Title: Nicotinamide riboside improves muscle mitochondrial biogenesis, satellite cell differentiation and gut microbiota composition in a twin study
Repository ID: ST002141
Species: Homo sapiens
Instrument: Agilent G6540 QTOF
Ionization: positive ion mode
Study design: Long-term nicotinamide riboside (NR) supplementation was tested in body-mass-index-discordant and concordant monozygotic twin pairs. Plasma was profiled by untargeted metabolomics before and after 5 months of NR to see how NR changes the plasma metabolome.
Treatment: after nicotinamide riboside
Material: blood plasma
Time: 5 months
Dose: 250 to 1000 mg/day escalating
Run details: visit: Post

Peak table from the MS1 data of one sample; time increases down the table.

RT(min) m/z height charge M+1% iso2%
1.22 402.285 6.2e2 - - -
1.22 623.288 6.1e2 - - -
1.22 251.153 4.5e2 - - -
1.22 155.117 4.5e2 - - -
1.22 710.206 4.4e2 - - -
1.23 1003.707 1.6e3 1 46 -
1.23 562.325 1.5e3 1 36 -
1.23 276.195 1.3e3 - - -
1.23 594.484 9.4e2 - - -
1.23 613.257 7.0e2 - - -
1.23 732.344 6.4e2 - - -
1.23 580.433 6.1e2 - - -
1.23 515.413 5.1e2 - - -
1.23 242.220 4.3e2 - - -
1.23 617.465 3.9e2 - - -
1.24 1001.691 1.9e3 1 46 -
1.24 560.309 1.4e3 1 43 -
1.24 504.342 7.3e2 - - -
1.24 257.223 6.8e2 - - -
1.24 440.380 5.2e2 - - -
1.24 244.263 4.8e2 - - -
1.24 229.199 4.8e2 - - -
1.24 176.143 4.6e2 - - -
1.24 721.586 3.7e2 - - -
1.25 593.334 1.7e3 1 40 -
1.25 578.418 1.2e3 1 41 -
1.25 585.374 1.2e3 - - -
1.25 428.380 7.2e2 - - -
1.25 354.340 5.2e2 - - -
1.25 385.351 4.8e2 - - -
1.25 600.398 4.7e2 - - -
1.25 280.238 4.1e2 - - -
1.26 591.316 1.9e3 1 47 -
1.26 593.329 1.6e3 1 43 -
1.26 258.171 1.5e3 - - -
1.26 719.567 1.2e3 1 36 -
1.26 136.061 8.5e2 - - -
1.26 598.385 8.2e2 1 56 -
1.26 999.680 7.2e2 - - -
1.26 195.186 6.5e2 - - -
1.26 621.269 6.4e2 - - -
1.26 262.252 5.5e2 - - -
1.26 223.217 5.0e2 - - -
1.26 251.184 4.7e2 - - -
1.26 199.180 4.0e2 - - -
1.27 508.342 1.9e3 - - -
1.27 596.366 1.1e3 1 40 -
1.27 717.553 9.7e2 1 49 -
1.27 243.135 8.9e2 - - -
1.27 601.263 8.7e2 1 50 -
1.27 288.223 5.3e2 - - -
1.27 576.400 3.7e2 - - -
1.28 558.294 2.0e3 - - -
1.28 227.174 1.6e3 - - -
1.28 502.329 1.2e3 - - -
1.28 590.451 9.0e2 - - -
1.28 975.670 8.4e2 - - -
1.28 591.451 6.7e2 - - -
1.28 454.372 5.5e2 - - -
1.28 601.471 5.5e2 - - -
1.28 372.346 4.4e2 - - -
1.28 242.223 4.2e2 - - -
1.28 170.128 3.8e2 - - -
1.29 595.257 1.3e3 - - -
1.29 128.082 1.2e3 - - -
1.29 574.318 7.5e2 - - -
1.29 541.450 6.8e2 - - -
1.29 199.131 6.3e2 - - -
1.29 785.654 5.2e2 - - -
1.29 309.299 5.0e2 - - -
1.29 74.095 4.8e2 - - -
1.29 256.173 4.8e2 - - -
1.29 172.170 4.8e2 - - -
1.29 152.070 4.1e2 - - -
1.30 1013.655 2.2e3 1 65 -
1.30 585.225 1.3e3 - - -
1.30 638.402 9.2e2 - - -
1.30 566.452 8.9e2 1 53 -
1.30 213.145 5.0e2 - - -
1.30 141.101 4.8e2 - - -
1.31 989.657 1.7e3 1 62 -
1.31 702.546 5.7e2 - - -
1.31 691.537 4.9e2 - - -
1.31 347.312 4.2e2 - - -
1.32 590.321 1.7e3 - - -
1.32 1135.670 1.0e3 - - -
1.32 1061.653 9.4e2 1 79 -
1.32 565.564 8.5e2 - - -
1.32 590.380 7.4e2 - - -
1.32 168.122 7.1e2 - - -
1.32 606.296 6.4e2 - - -
1.32 538.539 5.3e2 - - -
1.32 111.091 4.3e2 - - -
1.33 272.187 1.9e3 - - -
1.33 582.297 1.1e3 - - -
1.33 562.423 5.3e2 - - -
1.33 234.222 5.2e2 - - -
1.33 157.169 4.6e2 - - -
1.33 213.197 4.3e2 - - -
1.33 688.521 3.7e2 - - -
1.34 562.325 1.7e3 1 54 -
1.34 316.322 5.9e2 - - -
1.34 292.157 5.3e2 - - -
1.34 365.348 4.9e2 - - -
1.35 506.361 1.9e3 1 32 -
1.35 136.048 1.1e3 - - -
1.35 175.988 6.5e2 - - -
1.35 679.515 5.5e2 - - -
1.35 1100.644 4.0e2 - - -
1.36 72.044 5.6e2 - - -
1.37 1567.068 1.8e3 1 75 98
1.37 86.096 1.3e3 - - -
1.37 1589.050 9.3e2 1 100 -
1.37 199.155 8.3e2 - - -
1.37 1098.625 6.0e2 - - -
1.37 702.537 4.8e2 - - -
1.37 440.371 4.6e2 - - -
1.38 672.291 2.0e3 - - -
1.38 151.061 8.7e2 - - -
1.38 1587.031 6.7e2 - - -
1.38 1083.672 6.2e2 - - -
1.38 336.308 5.9e2 - - -
1.38 1086.664 5.5e2 - - -
1.38 1096.617 5.4e2 - - -
1.38 1081.657 5.2e2 - - -
1.38 339.289 4.4e2 - - -
1.39 396.163 1.6e3 - - -
1.39 536.406 1.2e3 - - -
1.39 1565.053 1.1e3 1 84 -
1.39 621.274 9.0e2 - - -
1.39 610.371 8.8e2 - - -
1.39 283.105 7.4e2 - - -
1.39 1054.702 5.8e2 - - -
1.39 526.865 5.1e2 - - -
1.39 1109.643 3.9e2 - - -
1.40 504.343 2.1e3 1 36 -
1.40 217.015 1.2e3 - - -
1.40 171.149 9.1e2 - - -
1.40 532.339 7.5e2 - - -
1.40 523.133 4.7e2 - - -
1.40 276.194 4.0e2 - - -
1.40 421.351 4.0e2 - - -
1.41 987.644 1.7e3 1 67 -
1.41 330.228 9.2e2 - - -
1.41 619.257 7.3e2 - - -
1.41 271.166 7.1e2 - - -
1.41 1094.608 5.1e2 - - -
1.41 1092.590 4.6e2 - - -
1.43 1559.003 1.5e3 1 74 104
1.43 964.641 7.6e2 - - -
1.43 578.393 7.3e2 - - -
1.43 583.260 5.8e2 - - -
1.43 193.143 5.4e2 - - -
1.43 675.543 4.7e2 - - -
1.44 1053.626 8.7e2 1 103 -
1.44 1043.136 7.9e2 - - -
1.44 257.113 6.5e2 - - -
1.44 1068.583 5.7e2 - - -
1.44 1277.902 5.0e2 - - -
1.45 258.111 2.2e3 - - -
1.45 1532.988 9.1e2 1 81 -
1.45 671.325 6.6e2 - - -
1.46 313.275 1.6e3 - - -
1.46 104.107 1.2e3 - - -
1.46 1030.128 1.2e3 1 77 -
1.46 770.966 1.2e3 2 62 -
1.46 1266.296 6.0e2 - - -
1.46 498.070 5.7e2 - - -
1.46 1035.642 5.5e2 - - -
1.46 599.438 4.4e2 - - -
1.47 1508.988 1.7e3 1 75 -
1.47 1019.135 1.5e3 - - -
1.47 1031.635 9.4e2 - - -
1.47 318.230 7.0e2 - - -
1.47 1253.900 5.2e2 1 84 69
1.47 1278.801 4.6e2 - - -
1.48 384.773 2.1e3 2 52 -
1.48 1044.583 1.6e3 1 57 33
1.48 1484.992 8.3e2 - - -
1.48 770.461 7.6e2 - - -
1.48 782.461 4.9e2 - - -
1.48 862.625 4.3e2 - - -
1.48 834.593 3.7e2 - - -
1.49 595.257 1.6e3 1 56 -
1.49 1011.643 1.3e3 1 79 -
1.49 476.311 8.1e2 - - -
1.49 785.590 6.3e2 - - -
1.50 987.642 1.8e3 - - -
1.50 506.359 1.2e3 1 40 -
1.50 532.279 1.0e3 - - -
1.50 363.310 1.0e3 - - -
1.50 585.228 1.0e3 - - -
1.50 316.321 5.9e2 - - -
1.51 975.650 1.2e3 1 69 -
1.51 208.134 1.1e3 - - -
1.51 1001.663 9.7e2 - - -
1.51 574.319 8.5e2 - - -
1.51 640.318 6.2e2 - - -
1.51 325.200 5.2e2 - - -
1.51 481.349 4.7e2 - - -
